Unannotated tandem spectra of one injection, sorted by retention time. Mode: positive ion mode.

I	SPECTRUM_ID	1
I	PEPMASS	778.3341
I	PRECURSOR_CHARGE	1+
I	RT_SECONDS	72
# m/z  intensità
778.3347  100
592.2713  15
477.2062  11
707.2956  7
521.2320  7
363.1646  4
420.1871  4
491.2238  4
548.2435  3
189.0872  3
663.2727  3
321.1523  2
434.2025  2
277.1270  2

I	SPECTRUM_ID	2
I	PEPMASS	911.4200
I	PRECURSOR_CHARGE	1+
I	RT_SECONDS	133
# m/z  intensità
911.4231  100
840.3862  19
624.3146  12
528.2087  7
307.1735  7
477.2431  3
599.2455  3
880.6713  3
127.0865  2
171.0768  2
606.6359  2
358.1377  2
91.9142  2
221.8319  2

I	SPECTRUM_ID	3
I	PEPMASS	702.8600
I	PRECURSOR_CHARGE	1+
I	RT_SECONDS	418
# m/z  intensità
226.9517  100
158.9642  54
90.9767  40
362.9264  20
430.9141  5

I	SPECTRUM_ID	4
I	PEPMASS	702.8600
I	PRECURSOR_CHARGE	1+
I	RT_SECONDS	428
# m/z  intensità
226.9517  100
158.9642  59
90.9767  43
362.9267  19
294.9391  7
430.9128  5

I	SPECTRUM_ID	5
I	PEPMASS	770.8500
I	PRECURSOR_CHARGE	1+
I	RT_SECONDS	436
# m/z  intensità
226.9516  100
158.9641  53
90.9767  37
362.9254  31
430.9149  12
294.9380  4

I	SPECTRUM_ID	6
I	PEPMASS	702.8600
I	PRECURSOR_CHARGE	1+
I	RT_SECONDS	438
# m/z  intensità
226.9517  100
158.9643  46
90.9767  34
362.9271  22
430.9137  7
294.9376  5

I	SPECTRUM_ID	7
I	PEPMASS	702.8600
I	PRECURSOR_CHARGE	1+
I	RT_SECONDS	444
# m/z  intensità
226.9518  100
158.9643  53
90.9767  37
362.9269  20
294.9384  4
227.2010  4

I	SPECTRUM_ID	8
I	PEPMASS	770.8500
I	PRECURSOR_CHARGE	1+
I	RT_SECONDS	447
# m/z  intensità
226.9516  100
158.9643  54
90.9766  37
362.9269  22
430.9149  10

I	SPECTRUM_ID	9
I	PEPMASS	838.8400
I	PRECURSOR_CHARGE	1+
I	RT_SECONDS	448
# m/z  intensità
226.9519  100
158.9642  48
90.9767  32
362.9268  27
430.9132  19
294.9383  4

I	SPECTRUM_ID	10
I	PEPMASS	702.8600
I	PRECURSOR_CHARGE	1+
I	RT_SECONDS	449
# m/z  intensità
226.9517  100
158.9642  55
90.9767  37
362.9260  20
430.9149  5
294.9394  4

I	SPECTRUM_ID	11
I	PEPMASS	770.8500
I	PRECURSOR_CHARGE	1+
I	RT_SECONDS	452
# m/z  intensità
226.9516  100
158.9642  58
90.9767  37
362.9266  27
430.9163  14

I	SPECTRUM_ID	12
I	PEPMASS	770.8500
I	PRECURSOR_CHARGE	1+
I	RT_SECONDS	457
# m/z  intensità
226.9515  100
158.9642  59
90.9766  49
362.9262  20
430.9143  9
294.9377  3

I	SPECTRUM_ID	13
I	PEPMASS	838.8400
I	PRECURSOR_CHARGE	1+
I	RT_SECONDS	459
# m/z  intensità
226.9515  100
158.9642  45
90.9766  32
362.9261  29
430.9126  23
294.9385  8

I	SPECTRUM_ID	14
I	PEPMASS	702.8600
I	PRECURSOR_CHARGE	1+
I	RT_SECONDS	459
# m/z  intensità
226.9516  100
158.9642  52
90.9766  33
362.9260  19
430.9134  6
294.9375  5

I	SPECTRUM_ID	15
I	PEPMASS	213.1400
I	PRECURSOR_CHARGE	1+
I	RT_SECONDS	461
# m/z  intensità
213.1418  100
145.0429  27
195.1314  18
129.0480  15
197.1106  8
131.0274  5
179.0999  4
147.0222  2
88.0758  1

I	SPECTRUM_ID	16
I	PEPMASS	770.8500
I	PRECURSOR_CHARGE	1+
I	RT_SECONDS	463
# m/z  intensità
226.9517  100
158.9642  44
90.9767  32
362.9265  26
430.9146  11
294.9403  4

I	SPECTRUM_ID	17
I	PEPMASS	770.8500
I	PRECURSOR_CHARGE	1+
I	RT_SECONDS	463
# m/z  intensità
226.9517  100
158.9642  38
90.9767  29
362.9273  23
430.9152  10
294.9401  6

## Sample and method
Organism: Bacillus
Mass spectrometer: Q Exactive
Preparation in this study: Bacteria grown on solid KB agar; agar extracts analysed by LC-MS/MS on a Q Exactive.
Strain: FZB42
Time: 48 h
Dataset: Pseud Bac interaction
Repository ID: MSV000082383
